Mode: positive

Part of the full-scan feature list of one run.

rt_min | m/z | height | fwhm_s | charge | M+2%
15.59 | 633.415 | 2.0e2 | 6 | - | -
15.59 | 795.574 | 1.6e2 | 12 | - | -
15.61 | 827.492 | 3.9e2 | 7 | 1 | -
15.62 | 794.572 | 3.0e2 | 12 | - | -
15.62 | 801.476 | 2.3e2 | 7 | - | -
15.64 | 615.492 | 3.2e2 | 11 | 1 | -
15.66 | 803.489 | 7.5e2 | 6 | 1 | 26
15.66 | 819.466 | 2.3e2 | 6 | 1 | -
15.67 | 669.288 | 1.5e3 | 6 | 1 | 16
15.67 | 799.530 | 5.7e2 | 11 | 1 | -
15.67 | 798.534 | 5.1e2 | 5 | - | -
15.68 | 668.282 | 4.5e2 | 6 | - | -
15.69 | 801.492 | 2.2e2 | 6 | - | -
15.71 | 993.574 | 1.7e2 | 6 | 1 | 23
15.71 | 639.279 | 1.7e2 | 3 | - | -
15.73 | 637.263 | 1.0e3 | 6 | 1 | -
15.75 | 785.471 | 2.8e2 | 8 | - | -
15.75 | 585.447 | 2.2e2 | 6 | 1 | -
15.75 | 293.244 | 1.9e2 | 6 | - | -
15.76 | 811.495 | 7.5e2 | 6 | - | -
15.76 | 785.463 | 2.8e2 | 5 | - | -
15.76 | 787.490 | 2.5e2 | 6 | - | -
15.76 | 782.564 | 2.3e2 | 22 | 1 | -
15.76 | 806.531 | 2.2e2 | 8 | 1 | -
15.77 | 812.509 | 4.9e2 | 6 | - | -
15.78 | 628.464 | 1.7e2 | 9 | 1 | -
15.80 | 609.447 | 4.5e2 | 8 | 1 | -
15.81 | 627.460 | 4.0e2 | 8 | - | -
15.81 | 789.511 | 2.6e2 | 8 | 1 | 27
15.81 | 813.518 | 2.1e2 | 5 | 1 | -
15.81 | 819.434 | 1.6e2 | 5 | - | -
15.81 | 798.493 | 3.8e2 | 6 | - | -
15.81 | 852.579 | 3.5e2 | 5 | 1 | 23
15.81 | 673.429 | 2.1e2 | 6 | 1 | 30
15.81 | 753.464 | 1.8e2 | 6 | - | -
15.81 | 799.507 | 1.7e2 | 6 | 1 | -
15.82 | 829.504 | 3.2e3 | 6 | 1 | 18
15.82 | 824.548 | 3.1e3 | 5 | 1 | 18
15.82 | 845.479 | 9.0e2 | 6 | 1 | 27
15.82 | 529.384 | 6.4e2 | 5 | 1 | -
15.82 | 803.456 | 4.2e2 | 6 | 1 | -
15.82 | 771.503 | 4.0e2 | 5 | 1 | -
15.82 | 757.410 | 2.3e2 | 6 | - | -
15.82 | 752.439 | 1.9e2 | 3 | - | -
15.82 | 819.442 | 1.7e2 | 6 | - | -
15.83 | 743.432 | 3.0e2 | 6 | 1 | -
15.83 | 758.451 | 2.7e2 | 5 | - | -
15.83 | 763.428 | 2.5e2 | 7 | 1 | 23
15.83 | 838.555 | 2.1e2 | 4 | 1 | 37
15.83 | 723.394 | 2.0e2 | 5 | - | -
15.83 | 759.439 | 1.9e2 | 7 | 1 | -
15.83 | 691.430 | 1.9e2 | 5 | 1 | 23
15.86 | 827.502 | 4.8e2 | 5 | 1 | -
15.86 | 822.529 | 2.1e2 | 8 | 1 | -
15.87 | 583.426 | 1.7e2 | 6 | 1 | -
15.88 | 785.479 | 2.9e2 | 7 | 1 | -
15.89 | 716.561 | 2.2e2 | 11 | 1 | 17
15.89 | 639.277 | 2.2e2 | 7 | - | -
15.92 | 284.290 | 6.9e2 | 7 | 1 | 4
15.92 | 637.266 | 3.6e2 | 4 | 1 | -
15.93 | 611.463 | 1.4e3 | 5 | 1 | -
15.93 | 813.510 | 1.2e3 | 6 | 1 | 16
15.93 | 787.460 | 1.9e2 | 2 | - | -
15.93 | 755.499 | 1.6e2 | 7 | - | -
15.94 | 773.517 | 4.9e2 | 5 | 1 | 18
15.94 | 808.553 | 2.6e2 | 5 | 1 | -
15.94 | 756.520 | 1.6e2 | 5 | - | -
15.96 | 600.414 | 2.0e2 | 5 | - | -
15.97 | 617.419 | 3.1e2 | 5 | 1 | 15
15.97 | 601.430 | 1.8e2 | 9 | 1 | -
15.97 | 317.208 | 1.5e2 | 6 | 1 | -
15.97 | 623.281 | 2.0e3 | 6 | 1 | 12
15.97 | 149.930 | 3.2e2 | 71 | - | -
15.97 | 181.119 | 2.3e2 | 6 | 1 | -
15.98 | 937.582 | 3.1e2 | 12 | 1 | 24
15.99 | 817.504 | 4.9e2 | 5 | 1 | 19
15.99 | 932.628 | 2.3e2 | 12 | 1 | -
16.00 | 310.304 | 1.1e3 | 7 | 1 | -
16.00 | 622.274 | 6.2e2 | 10 | - | -
16.01 | 591.495 | 1.9e2 | 12 | - | -
16.03 | 627.457 | 2.6e2 | 5 | 1 | 27
16.04 | 811.493 | 1.2e3 | 5 | - | -
16.04 | 609.446 | 8.5e2 | 5 | 1 | -
16.04 | 827.471 | 2.6e2 | 4 | 1 | -
16.04 | 789.512 | 2.2e2 | 5 | 1 | -
16.05 | 806.537 | 3.1e2 | 6 | 1 | -
16.05 | 785.441 | 1.7e2 | 3 | - | -
16.11 | 147.931 | 3.2e2 | 71 | - | -
16.13 | 859.496 | 1.6e2 | 5 | 1 | 31
16.13 | 843.520 | 7.5e2 | 5 | 1 | 19
16.13 | 838.567 | 5.8e2 | 4 | 1 | 16
16.17 | 101.069 | 5.1e2 | 61 | - | -
16.23 | 367.332 | 3.8e2 | 7 | - | -
16.23 | 716.563 | 2.0e2 | 4 | 1 | 13
16.25 | 629.274 | 4.3e2 | 5 | 1 | 9
16.27 | 645.253 | 2.4e2 | 7 | - | -
16.28 | 607.227 | 1.3e4 | 5 | - | -
16.28 | 1235.551 | 2.2e2 | 4 | 1 | -
16.29 | 610.343 | 1.4e3 | 4 | - | -
16.29 | 606.660 | 5.4e2 | 5 | 1 | -
16.29 | 695.279 | 1.9e2 | 9 | - | -
16.30 | 609.281 | 1.1e4 | 5 | - | -
16.30 | 607.856 | 1.1e4 | 5 | - | -
16.30 | 608.842 | 1.0e4 | 4 | - | -
16.30 | 609.549 | 7.7e3 | 6 | 2 | -
16.30 | 609.863 | 4.2e3 | 5 | - | -
16.30 | 610.753 | 4.1e3 | 5 | 2 | -
16.30 | 610.260 | 3.4e3 | 4 | - | -
16.30 | 612.260 | 1.9e3 | 4 | - | -
16.30 | 607.021 | 8.9e2 | 5 | - | -
16.30 | 612.050 | 6.2e2 | 5 | - | -
16.30 | 605.272 | 5.8e2 | 9 | - | -
16.30 | 612.748 | 3.8e2 | 5 | 2 | -
16.30 | 701.282 | 2.9e2 | 7 | 1 | 35
16.30 | 694.286 | 2.6e2 | 7 | - | -
16.30 | 712.295 | 2.3e2 | 6 | - | -
16.30 | 642.295 | 2.2e2 | 8 | - | -
16.30 | 678.288 | 1.9e2 | 7 | 1 | -
16.30 | 696.296 | 1.8e2 | 7 | 1 | -
16.30 | 612.544 | 1.7e2 | 7 | - | -
16.30 | 1213.568 | 7.3e3 | 5 | 1 | 32
16.30 | 606.275 | 5.8e3 | 8 | - | -
16.30 | 608.178 | 3.2e3 | 4 | - | -
16.30 | 655.274 | 2.0e3 | 8 | - | -
16.31 | 651.278 | 2.8e3 | 7 | 1 | -
16.31 | 673.285 | 9.2e2 | 7 | 1 | 16
16.31 | 1257.555 | 2.5e2 | 6 | 1 | 40
16.31 | 646.292 | 2.4e2 | 5 | - | -
16.31 | 654.275 | 2.0e2 | 9 | - | -
16.31 | 1212.567 | 1.9e2 | 6 | - | -
16.31 | 664.312 | 1.8e2 | 6 | - | -
16.31 | 685.283 | 1.7e2 | 8 | 1 | 107
16.31 | 680.306 | 1.6e2 | 6 | 1 | -
16.32 | 639.277 | 3.1e3 | 7 | 1 | 21
16.32 | 623.286 | 1.3e3 | 7 | 1 | -
16.32 | 657.287 | 6.3e2 | 7 | 1 | 17
16.32 | 689.279 | 5.0e2 | 7 | 1 | 21
16.32 | 667.280 | 3.7e2 | 8 | 1 | 28
16.32 | 648.317 | 2.1e2 | 6 | 1 | -
16.32 | 705.276 | 2.0e2 | 9 | 1 | -
16.32 | 665.309 | 1.7e2 | 5 | - | -
16.33 | 656.280 | 8.7e2 | 8 | - | -
16.33 | 622.279 | 8.1e2 | 8 | - | -
16.33 | 621.272 | 6.9e2 | 9 | - | -
16.33 | 638.275 | 5.6e2 | 7 | - | -
16.33 | 671.272 | 4.8e2 | 8 | 1 | -
16.33 | 637.268 | 3.5e2 | 9 | - | -
16.33 | 683.275 | 2.0e2 | 8 | 1 | -
16.34 | 608.532 | 2.1e2 | 7 | - | -
16.34 | 1229.563 | 2.1e2 | 7 | - | -
16.35 | 608.001 | 8.2e3 | 7 | - | -
16.37 | 931.535 | 6.2e2 | 6 | 1 | 20
16.38 | 585.446 | 2.0e3 | 5 | 1 | 12
16.38 | 926.580 | 9.6e2 | 5 | 1 | 21
16.38 | 947.510 | 1.8e2 | 6 | 1 | 25
16.45 | 147.930 | 3.2e2 | 37 | 1 | 103
16.46 | 610.296 | 1.7e2 | 5 | - | -
16.59 | 345.242 | 3.3e2 | 7 | 1 | 10
16.66 | 149.022 | 3.0e2 | 5 | - | -
16.67 | 391.276 | 1.6e3 | 5 | 1 | 7
16.67 | 279.155 | 1.7e2 | 4 | - | -
16.68 | 371.310 | 7.1e2 | 5 | 1 | 6
16.87 | 738.506 | 1.6e2 | 4 | - | -
16.93 | 738.475 | 2.6e2 | 2 | 1 | 14
16.93 | 698.445 | 1.7e2 | 2 | 1 | -
16.94 | 764.527 | 2.2e3 | 9 | 1 | 16
16.94 | 769.484 | 4.7e2 | 4 | 1 | -
16.94 | 785.460 | 2.5e2 | 9 | 1 | 27
16.95 | 792.558 | 4.3e2 | 6 | 1 | 14
16.95 | 853.401 | 3.9e2 | 8 | 1 | 103
16.96 | 585.441 | 5.3e3 | 6 | 1 | -
16.96 | 335.253 | 5.9e2 | 6 | - | -
16.96 | 790.543 | 3.5e2 | 6 | 1 | -
16.96 | 567.438 | 5.6e2 | 6 | 1 | 13
16.99 | 307.222 | 5.3e2 | 6 | 1 | -
17.00 | 788.523 | 1.6e2 | 6 | 1 | -
17.01 | 338.331 | 2.1e3 | 5 | - | -
17.01 | 339.339 | 7.9e2 | 4 | 1 | -
17.03 | 738.473 | 2.3e2 | 4 | 1 | 16
17.11 | 338.338 | 4.9e2 | 6 | - | -
17.11 | 615.484 | 1.5e2 | 14 | - | -
17.14 | 954.611 | 8.0e2 | 17 | 1 | 20
17.14 | 614.483 | 5.1e2 | 15 | - | -
17.16 | 101.067 | 6.2e2 | 77 | - | -
17.16 | 557.599 | 3.2e2 | 3 | 1 | 11
17.16 | 575.609 | 2.3e2 | 4 | 1 | -
17.16 | 959.571 | 2.1e2 | 13 | 1 | -
17.17 | 613.479 | 1.2e3 | 15 | - | -
17.25 | 147.930 | 3.6e2 | 47 | - | -
17.28 | 149.930 | 3.4e2 | 47 | - | -
17.38 | 663.450 | 2.0e2 | 6 | 1 | -
17.39 | 764.534 | 2.0e2 | 7 | 1 | -
17.43 | 771.502 | 1.6e2 | 3 | 1 | -
17.44 | 587.462 | 9.4e2 | 4 | 1 | 11
17.44 | 766.539 | 8.3e2 | 4 | 1 | 17
17.49 | 613.477 | 2.5e3 | 4 | 1 | 11
17.49 | 792.558 | 1.6e3 | 5 | 1 | 16
17.49 | 797.516 | 3.0e2 | 4 | 1 | 18
17.49 | 881.431 | 2.2e2 | 4 | 1 | 98
17.49 | 813.487 | 1.9e2 | 4 | 1 | -
